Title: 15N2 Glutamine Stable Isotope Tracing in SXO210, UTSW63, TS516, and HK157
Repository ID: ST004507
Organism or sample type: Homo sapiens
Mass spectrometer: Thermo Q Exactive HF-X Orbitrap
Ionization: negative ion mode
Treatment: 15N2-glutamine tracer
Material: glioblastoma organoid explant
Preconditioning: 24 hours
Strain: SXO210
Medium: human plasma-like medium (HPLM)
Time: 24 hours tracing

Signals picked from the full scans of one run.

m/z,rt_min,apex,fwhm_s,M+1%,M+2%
103.040,2.51,7.2e4,15,-,-
153.030,2.53,7.5e4,30,-,-
101.080,2.53,6.5e4,37,-,-
164.984,2.53,5.9e4,8,-,-
101.062,2.55,2.2e5,5,-,-
330.919,2.55,1.4e5,32,-,-
426.286,2.55,9.1e4,18,-,-
184.961,2.55,8.2e4,7,-,-
97.029,2.55,6.3e4,8,-,-
112.004,2.55,5.7e4,9,-,-
100.985,2.57,3.2e5,73,-,-
226.108,2.57,9.8e4,26,-,-
266.010,2.57,7.8e4,13,-,-
244.997,2.57,7.0e4,14,-,-
105.019,2.59,8.6e4,8,-,-
197.958,2.59,7.3e4,40,-,-
183.102,2.59,7.2e4,9,-,-
127.897,2.59,6.6e4,17,-,-
258.921,2.61,3.6e5,47,-,-
135.916,2.61,2.8e5,25,-,-
125.035,2.61,1.5e5,27,-,-
74.025,2.61,1.4e5,33,-,-
276.931,2.61,1.2e5,34,-,-
147.030,2.61,1.1e5,7,-,-
154.087,2.61,8.9e4,22,-,-
301.217,2.61,7.1e4,9,-,-
194.988,2.61,6.7e4,21,-,-
96.971,2.61,6.6e4,6,-,-
320.135,2.61,6.6e4,10,-,-
118.952,2.61,5.5e4,10,-,-
133.992,2.63,1.3e5,30,-,-
257.925,2.63,9.5e4,53,-,-
347.003,2.63,9.4e4,21,-,-
248.973,2.63,8.3e4,9,-,-
184.938,2.65,2.7e5,70,-,-
188.939,2.65,1.8e5,72,-,-
87.020,2.65,1.2e5,19,-,-
141.924,2.65,8.9e4,27,-,-
163.023,2.65,6.5e4,21,-,-
129.019,2.67,1.9e5,84,-,-
